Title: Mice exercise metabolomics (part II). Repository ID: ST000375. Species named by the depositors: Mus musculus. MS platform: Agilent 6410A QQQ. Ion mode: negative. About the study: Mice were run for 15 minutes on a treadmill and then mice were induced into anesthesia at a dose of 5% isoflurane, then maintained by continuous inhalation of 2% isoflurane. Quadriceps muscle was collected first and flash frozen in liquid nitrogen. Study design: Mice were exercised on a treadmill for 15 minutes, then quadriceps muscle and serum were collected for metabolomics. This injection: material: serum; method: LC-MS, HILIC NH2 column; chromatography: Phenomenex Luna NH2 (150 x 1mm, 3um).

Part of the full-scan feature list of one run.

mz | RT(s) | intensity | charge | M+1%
326.031 | 390 | 1.1e3 | - | -
276.049 | 390 | 8.2e2 | - | -
345.095 | 391 | 1.1e3 | - | -
288.070 | 391 | 7.2e2 | - | -
176.984 | 392 | 1.3e3 | - | -
316.064 | 392 | 8.8e2 | - | -
325.023 | 393 | 1.2e3 | - | -
159.845 | 393 | 8.3e2 | - | -
194.989 | 393 | 8.0e2 | - | -
225.081 | 394 | 1.1e3 | - | -
173.960 | 395 | 7.8e2 | - | -
326.033 | 397 | 1.1e3 | - | -
487.298 | 398 | 9.1e2 | - | -
209.937 | 398 | 7.3e2 | - | -
209.072 | 399 | 1.6e3 | - | -
261.132 | 399 | 1.1e3 | - | -
250.043 | 399 | 9.5e2 | - | -
136.894 | 399 | 7.3e2 | - | -
388.135 | 400 | 7.6e2 | - | -
126.906 | 401 | 1.7e3 | - | -
225.086 | 402 | 1.3e3 | - | -
233.002 | 402 | 1.1e3 | - | -
152.942 | 402 | 7.9e2 | - | -
251.037 | 402 | 7.3e2 | - | -
480.969 | 403 | 8.9e2 | - | -
253.017 | 403 | 7.1e2 | - | -
880.022 | 404 | 9.7e2 | - | -
199.805 | 404 | 8.6e2 | - | -
288.911 | 404 | 7.1e2 | - | -
332.917 | 405 | 9.2e2 | - | -
744.953 | 406 | 9.7e2 | - | -
161.844 | 406 | 7.9e2 | - | -
198.957 | 407 | 8.5e2 | - | -
244.987 | 407 | 7.0e2 | - | -
544.967 | 408 | 9.8e2 | - | -
152.940 | 408 | 8.8e2 | - | -
116.965 | 409 | 9.4e2 | - | -
494.970 | 409 | 9.1e2 | - | -
330.081 | 409 | 8.2e2 | - | -
794.950 | 410 | 8.9e2 | - | -
173.959 | 410 | 8.6e2 | - | -
194.056 | 410 | 7.6e2 | - | -
286.105 | 411 | 1.0e3 | - | -
325.024 | 411 | 9.2e2 | - | -
288.067 | 411 | 7.0e2 | - | -
330.088 | 412 | 7.0e2 | - | -
271.089 | 413 | 1.7e3 | 1 | 26
1031.978 | 414 | 1.0e3 | - | -
194.990 | 414 | 8.8e2 | - | -
161.842 | 415 | 8.6e2 | - | -
394.977 | 416 | 9.2e2 | - | -
275.107 | 416 | 8.9e2 | - | -
380.977 | 416 | 8.6e2 | - | -
727.999 | 417 | 7.9e2 | - | -
430.976 | 419 | 7.7e2 | - | -
194.908 | 420 | 1.5e3 | - | -
444.974 | 420 | 7.5e2 | - | -
325.020 | 421 | 1.1e3 | - | -
326.030 | 421 | 9.6e2 | - | -
152.943 | 421 | 8.4e2 | - | -
287.105 | 421 | 7.5e2 | - | -
269.250 | 421 | 7.0e2 | - | -
544.968 | 422 | 8.2e2 | - | -
271.087 | 423 | 1.6e3 | - | -
275.106 | 423 | 9.4e2 | - | -
270.209 | 423 | 8.8e2 | - | -
234.004 | 423 | 7.8e2 | - | -
263.059 | 424 | 1.9e3 | - | -
209.070 | 424 | 1.6e3 | - | -
487.300 | 424 | 1.2e3 | - | -
345.169 | 425 | 8.0e2 | - | -
185.155 | 425 | 7.3e2 | - | -
329.097 | 426 | 1.1e3 | - | -
280.987 | 426 | 1.1e3 | - | -
1041.042 | 426 | 7.4e2 | - | -
211.068 | 428 | 1.3e3 | - | -
180.992 | 429 | 1.4e3 | - | -
727.994 | 429 | 1.0e3 | - | -
255.826 | 429 | 7.9e2 | - | -
326.030 | 433 | 1.2e3 | - | -
262.061 | 433 | 8.1e2 | - | -
331.103 | 434 | 8.8e2 | - | -
176.985 | 435 | 1.3e3 | - | -
329.093 | 435 | 9.5e2 | - | -
248.045 | 436 | 1.9e3 | - | -
250.041 | 436 | 8.1e2 | - | -
444.978 | 436 | 7.5e2 | - | -
337.064 | 437 | 9.7e2 | - | -
199.805 | 437 | 9.1e2 | - | -
286.106 | 438 | 1.2e3 | - | -
209.073 | 438 | 1.1e3 | - | -
316.065 | 439 | 8.1e2 | - | -
177.043 | 440 | 1.7e3 | - | -
265.148 | 441 | 1.1e3 | - | -
305.075 | 442 | 1.6e3 | - | -
265.152 | 442 | 7.9e2 | - | -
331.107 | 442 | 7.6e2 | - | -
136.892 | 442 | 7.5e2 | - | -
280.986 | 443 | 1.1e3 | - | -
329.096 | 443 | 1.0e3 | - | -
225.083 | 444 | 1.1e3 | - | -
330.978 | 444 | 1.1e3 | - | -
160.843 | 444 | 9.3e2 | - | -
257.926 | 444 | 8.5e2 | - | -
194.988 | 444 | 8.3e2 | - | -
649.074 | 444 | 8.1e2 | - | -
234.008 | 444 | 7.0e2 | - | -
286.103 | 445 | 9.2e2 | - | -
312.993 | 445 | 8.0e2 | - | -
194.907 | 446 | 1.3e3 | - | -
275.108 | 446 | 8.6e2 | - | -
209.935 | 447 | 7.1e2 | - | -
170.833 | 447 | 7.1e2 | - | -
276.051 | 448 | 8.5e2 | - | -
347.094 | 448 | 8.0e2 | - | -
192.070 | 448 | 7.7e2 | - | -
136.937 | 449 | 1.1e3 | - | -
171.104 | 449 | 8.0e2 | - | -
418.073 | 449 | 7.2e2 | - | -
286.108 | 451 | 1.1e3 | - | -
174.956 | 451 | 9.3e2 | - | -
594.965 | 452 | 8.8e2 | - | -
250.984 | 452 | 7.0e2 | - | -
271.089 | 453 | 1.8e3 | - | -
594.961 | 453 | 7.5e2 | - | -
262.066 | 454 | 8.8e2 | - | -
230.989 | 455 | 1.4e3 | - | -
287.105 | 456 | 9.2e2 | - | -
544.966 | 456 | 9.0e2 | - | -
136.892 | 456 | 8.5e2 | - | -
281.250 | 457 | 8.0e2 | - | -
286.104 | 458 | 9.9e2 | - | -
278.152 | 459 | 1.5e3 | - | -
644.960 | 460 | 9.4e2 | - | -
94.926 | 460 | 8.5e2 | - | -
198.958 | 460 | 7.6e2 | - | -
265.151 | 460 | 7.1e2 | - | -
271.157 | 461 | 8.1e2 | - | -
244.986 | 461 | 8.1e2 | - | -
278.155 | 462 | 1.3e3 | - | -
332.918 | 463 | 9.5e2 | - | -
326.032 | 463 | 8.7e2 | - | -
160.844 | 464 | 1.0e3 | - | -
288.068 | 465 | 1.0e3 | - | -
329.094 | 466 | 1.1e3 | - | -
380.975 | 466 | 9.5e2 | - | -
195.037 | 466 | 7.4e2 | - | -
251.038 | 466 | 7.2e2 | - | -
284.270 | 467 | 1.0e3 | - | -
347.091 | 467 | 8.0e2 | - | -
330.921 | 468 | 1.9e3 | - | -
325.022 | 468 | 1.2e3 | - | -
233.001 | 469 | 1.2e3 | - | -
345.094 | 469 | 1.1e3 | - | -
194.909 | 470 | 1.2e3 | - | -
331.105 | 470 | 8.3e2 | - | -
255.822 | 470 | 7.3e2 | - | -
297.023 | 471 | 8.8e2 | - | -
285.048 | 471 | 8.3e2 | - | -
116.966 | 472 | 8.6e2 | - | -
233.042 | 472 | 7.0e2 | - | -
230.986 | 473 | 1.3e3 | - | -
192.070 | 473 | 8.0e2 | - | -
132.869 | 473 | 7.8e2 | - | -
392.289 | 473 | 7.4e2 | - | -
288.911 | 473 | 7.4e2 | - | -
280.985 | 474 | 1.4e3 | - | -
261.133 | 474 | 1.3e3 | - | -
312.909 | 475 | 1.4e3 | - | -
330.976 | 476 | 1.2e3 | - | -
211.064 | 476 | 1.0e3 | - | -
281.251 | 477 | 8.7e2 | - | -
314.907 | 477 | 7.8e2 | - | -
345.091 | 478 | 1.3e3 | - | -
380.978 | 478 | 9.9e2 | - | -
271.088 | 480 | 1.6e3 | - | -
325.021 | 480 | 1.4e3 | - | -
275.110 | 480 | 1.0e3 | - | -
199.809 | 480 | 9.0e2 | - | -
136.892 | 483 | 9.2e2 | - | -
277.053 | 483 | 9.0e2 | - | -
176.983 | 483 | 8.0e2 | - | -
129.058 | 483 | 7.1e2 | - | -
261.132 | 484 | 1.0e3 | - | -
209.936 | 484 | 8.3e2 | - | -
233.003 | 485 | 1.2e3 | - | -
129.093 | 485 | 1.2e3 | - | -
177.043 | 486 | 1.5e3 | - | -
211.068 | 486 | 9.0e2 | - | -
329.097 | 486 | 7.5e2 | - | -
228.163 | 487 | 1.1e3 | - | -
330.083 | 487 | 8.8e2 | - | -
265.148 | 488 | 8.3e2 | - | -
331.102 | 489 | 8.1e2 | - | -
94.926 | 489 | 7.5e2 | - | -
199.173 | 490 | 1.2e3 | - | -
194.988 | 490 | 7.6e2 | - | -
230.987 | 491 | 1.9e3 | - | -
326.032 | 491 | 9.6e2 | - | -
259.920 | 492 | 7.2e2 | - | -
